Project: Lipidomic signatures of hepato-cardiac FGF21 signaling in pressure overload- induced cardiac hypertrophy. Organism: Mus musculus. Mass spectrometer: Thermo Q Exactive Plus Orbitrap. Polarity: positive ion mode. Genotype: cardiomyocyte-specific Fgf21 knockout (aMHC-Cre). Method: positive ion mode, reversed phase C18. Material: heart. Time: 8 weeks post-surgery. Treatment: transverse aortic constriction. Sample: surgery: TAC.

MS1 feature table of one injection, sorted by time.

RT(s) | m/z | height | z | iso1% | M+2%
755 | 307.2492 | 5.1e5 | - | - | -
755 | 243.1857 | 4.8e5 | - | - | -
755 | 187.1079 | 4.7e5 | - | - | -
763 | 280.2383 | 4.7e5 | - | - | -
763 | 170.1290 | 4.1e5 | - | - | -
765 | 704.5598 | 8.0e5 | - | - | -
765 | 186.1280 | 4.0e5 | - | - | -
766 | 223.1555 | 5.3e5 | - | - | -
766 | 259.1654 | 4.4e5 | - | - | -
766 | 162.1028 | 3.9e5 | - | - | -
768 | 221.2015 | 4.2e5 | - | - | -
768 | 180.1578 | 4.2e5 | - | - | -
770 | 782.6069 | 4.3e5 | - | - | -
785 | 774.6386 | 8.8e5 | - | - | -
785 | 749.5463 | 7.7e5 | - | - | -
785 | 573.4410 | 7.4e5 | - | - | -
785 | 253.2103 | 6.9e5 | - | - | -
785 | 186.1279 | 6.7e5 | - | - | -
785 | 590.4270 | 6.3e5 | - | - | -
785 | 529.4148 | 5.8e5 | - | - | -
787 | 834.6015 | 8.0e5 | - | - | -
787 | 396.3322 | 7.1e5 | - | - | -
789 | 638.6093 | 1.3e6 | - | - | -
789 | 285.3345 | 1.0e6 | - | - | -
791 | 664.6248 | 8.8e5 | - | - | -
791 | 666.6407 | 8.7e5 | - | - | -
791 | 245.1942 | 5.6e5 | - | - | -
792 | 800.6539 | 1.4e6 | - | - | -
792 | 340.3938 | 1.0e6 | - | - | -
792 | 193.0974 | 5.9e5 | - | - | -
794 | 800.7253 | 1.5e6 | - | - | -
794 | 162.1126 | 9.9e5 | - | - | -
794 | 806.5713 | 6.9e5 | - | - | -
794 | 238.1074 | 6.5e5 | - | - | -
794 | 388.3940 | 5.3e5 | - | - | -
796 | 253.2387 | 5.9e5 | - | - | -
798 | 331.2493 | 6.6e5 | - | - | -
798 | 187.1232 | 5.6e5 | - | - | -
798 | 256.1909 | 5.6e5 | - | - | -
800 | 307.2129 | 5.8e5 | - | - | -
800 | 1098.9769 | 5.6e5 | - | - | -
802 | 338.3418 | 6.9e5 | - | - | -
802 | 178.0865 | 6.2e5 | - | - | -
803 | 162.1121 | 1.1e6 | - | - | -
803 | 173.1287 | 7.0e5 | - | - | -
807 | 984.8800 | 7.4e5 | - | - | -
809 | 685.6253 | 9.5e5 | - | - | -
809 | 236.2122 | 5.7e5 | - | - | -
813 | 642.6306 | 9.5e5 | - | - | -
813 | 321.2537 | 5.7e5 | - | - | -
813 | 313.2121 | 5.1e5 | - | - | -
814 | 244.2020 | 5.4e5 | - | - | -
816 | 983.8765 | 9.6e5 | - | - | -
816 | 238.1994 | 6.0e5 | - | - | -
818 | 200.1839 | 7.2e5 | - | - | -
818 | 319.2606 | 6.7e5 | - | - | -
818 | 280.2382 | 6.0e5 | - | - | -
820 | 776.6541 | 1.5e6 | - | - | -
822 | 802.6697 | 7.0e5 | - | - | -
823 | 259.1653 | 5.6e5 | - | - | -
823 | 295.2492 | 5.1e5 | - | - | -
825 | 162.1126 | 1.2e6 | - | - | -
827 | 317.2450 | 5.8e5 | - | - | -
827 | 236.1397 | 5.7e5 | - | - | -
831 | 663.4547 | 9.7e5 | - | - | -
831 | 183.1213 | 7.4e5 | - | - | -
831 | 310.2125 | 6.2e5 | - | - | -
831 | 321.2537 | 6.1e5 | - | - | -
831 | 198.1241 | 4.9e5 | - | - | -
833 | 722.5282 | 8.1e5 | - | - | -
833 | 268.2383 | 6.4e5 | - | - | -
834 | 265.1659 | 6.8e5 | - | - | -
834 | 284.1969 | 5.6e5 | - | - | -
836 | 242.1500 | 5.4e5 | - | - | -
838 | 308.1969 | 5.4e5 | - | - | -
844 | 208.1698 | 6.6e5 | - | - | -
845 | 238.1438 | 8.8e5 | - | - | -
845 | 335.2441 | 6.5e5 | - | - | -
845 | 284.2121 | 5.8e5 | - | - | -
851 | 178.0865 | 6.9e5 | - | - | -
852 | 185.2014 | 7.2e5 | - | - | -
852 | 256.1909 | 5.9e5 | - | - | -
854 | 285.1809 | 8.8e5 | - | - | -
854 | 262.2027 | 8.2e5 | - | - | -
854 | 283.2380 | 8.0e5 | - | - | -
854 | 242.2056 | 7.9e5 | - | - | -
854 | 307.2128 | 7.8e5 | - | - | -
854 | 269.1761 | 7.3e5 | - | - | -
854 | 223.1554 | 7.3e5 | - | - | -
854 | 236.2121 | 7.3e5 | - | - | -
854 | 245.1942 | 7.2e5 | - | - | -
854 | 262.1551 | 7.1e5 | - | - | -
854 | 224.1869 | 7.0e5 | - | - | -
854 | 157.0973 | 7.0e5 | - | - | -
854 | 396.3322 | 6.9e5 | - | - | -
854 | 310.2239 | 6.8e5 | - | - | -
854 | 187.1232 | 6.7e5 | - | - | -
854 | 291.2372 | 6.4e5 | - | - | -
854 | 163.0868 | 6.4e5 | - | - | -
856 | 209.1761 | 6.8e5 | - | - | -
856 | 197.2015 | 6.8e5 | - | - | -
856 | 257.1496 | 6.2e5 | - | - | -
858 | 188.1647 | 6.0e5 | - | - | -
860 | 272.1757 | 5.6e5 | - | - | -
862 | 228.1344 | 6.6e5 | - | - | -
867 | 213.1680 | 7.0e5 | - | - | -
867 | 155.1545 | 6.9e5 | - | - | -
867 | 163.1079 | 6.4e5 | - | - | -
867 | 255.1815 | 6.1e5 | - | - | -
869 | 214.1915 | 5.8e5 | - | - | -
870 | 180.1134 | 7.7e5 | - | - | -
870 | 185.1731 | 7.7e5 | - | - | -
874 | 224.1838 | 9.7e5 | - | - | -
874 | 284.1969 | 6.6e5 | - | - | -
876 | 178.1592 | 1.2e6 | - | - | -
876 | 228.1786 | 1.2e6 | - | - | -
876 | 238.1074 | 1.0e6 | - | - | -
876 | 193.1450 | 9.8e5 | - | - | -
876 | 208.1527 | 8.8e5 | - | - | -
876 | 220.1335 | 8.7e5 | - | - | -
878 | 282.2176 | 7.9e5 | - | - | -
878 | 275.1754 | 7.9e5 | - | - | -
878 | 269.1761 | 7.3e5 | - | - | -
878 | 253.2103 | 7.2e5 | - | - | -
878 | 293.2449 | 6.9e5 | - | - | -
878 | 310.2125 | 6.3e5 | - | - | -
879 | 256.1909 | 6.6e5 | - | - | -
883 | 571.4148 | 6.3e5 | - | - | -
885 | 212.1476 | 7.9e5 | - | - | -
887 | 307.2129 | 6.6e5 | - | - | -
887 | 793.5727 | 6.3e5 | - | - | -
888 | 307.2016 | 8.3e5 | - | - | -
888 | 317.2450 | 8.2e5 | - | - | -
888 | 183.1213 | 8.0e5 | - | - | -
888 | 178.1076 | 7.9e5 | - | - | -
888 | 262.1551 | 7.0e5 | - | - | -
888 | 259.1654 | 6.8e5 | - | - | -
888 | 193.0974 | 6.4e5 | - | - | -
888 | 295.2492 | 6.1e5 | - | - | -
890 | 228.1344 | 6.8e5 | - | - | -
890 | 800.7252 | 6.5e5 | - | - | -
890 | 298.2126 | 5.6e5 | - | - | -
892 | 213.1236 | 8.2e5 | - | - | -
892 | 185.2014 | 6.1e5 | - | - | -
897 | 152.1436 | 6.2e5 | - | - | -
899 | 200.1839 | 6.5e5 | - | - | -
901 | 208.1698 | 8.0e5 | - | - | -
903 | 162.1124 | 1.3e6 | - | - | -
903 | 162.0915 | 8.2e5 | - | - | -
905 | 170.1371 | 7.1e5 | - | - | -
905 | 253.2103 | 7.1e5 | - | - | -
905 | 183.1573 | 6.3e5 | - | - | -
906 | 193.1612 | 6.5e5 | - | - | -
908 | 154.1422 | 7.2e5 | - | - | -
910 | 285.1809 | 8.4e5 | - | - | -
910 | 224.1869 | 8.0e5 | - | - | -
910 | 293.2447 | 6.9e5 | - | - | -
910 | 209.1762 | 6.8e5 | - | - | -
912 | 817.7240 | 8.9e5 | - | - | -
912 | 213.1680 | 7.5e5 | - | - | -
912 | 178.0865 | 7.4e5 | - | - | -
912 | 236.1397 | 6.5e5 | - | - | -
914 | 236.2121 | 6.7e5 | - | - | -
917 | 220.1527 | 9.8e5 | - | - | -
917 | 152.1265 | 7.7e5 | - | - | -
917 | 185.2014 | 7.4e5 | - | - | -
923 | 271.2017 | 1.3e6 | - | - | -
923 | 254.1499 | 1.0e6 | - | - | -
923 | 396.3322 | 7.9e5 | - | - | -
923 | 173.1077 | 7.8e5 | - | - | -
923 | 163.0868 | 7.7e5 | - | - | -
923 | 307.2129 | 7.4e5 | - | - | -
924 | 162.1125 | 1.4e6 | - | - | -
924 | 238.2025 | 1.2e6 | - | - | -
924 | 269.1972 | 9.7e5 | - | - | -
924 | 276.2263 | 8.4e5 | - | - | -
924 | 193.0974 | 8.0e5 | - | - | -
924 | 173.1287 | 7.8e5 | - | - | -
926 | 266.1387 | 1.2e6 | - | - | -
926 | 305.2450 | 9.1e5 | - | - | -
926 | 245.1942 | 9.0e5 | - | - | -
926 | 157.1700 | 8.4e5 | - | - | -
926 | 307.2492 | 8.2e5 | - | - | -
926 | 280.2212 | 7.9e5 | - | - | -
933 | 228.1497 | 9.7e5 | - | - | -
935 | 170.1653 | 7.6e5 | - | - | -
939 | 202.1188 | 1.3e6 | - | - | -
939 | 222.1495 | 1.2e6 | - | - | -
939 | 224.1837 | 1.2e6 | - | - | -
939 | 209.1844 | 1.0e6 | - | - | -
939 | 266.1975 | 1.0e6 | - | - | -
939 | 282.2175 | 8.5e5 | - | - | -
939 | 255.1815 | 8.5e5 | - | - | -
939 | 307.2127 | 8.4e5 | - | - | -
939 | 275.1754 | 8.3e5 | - | - | -
939 | 297.2286 | 8.0e5 | - | - | -
939 | 154.1421 | 7.9e5 | - | - | -
939 | 159.1129 | 7.7e5 | - | - | -
939 | 228.1344 | 7.3e5 | - | - | -
940 | 800.7252 | 1.3e6 | - | - | -
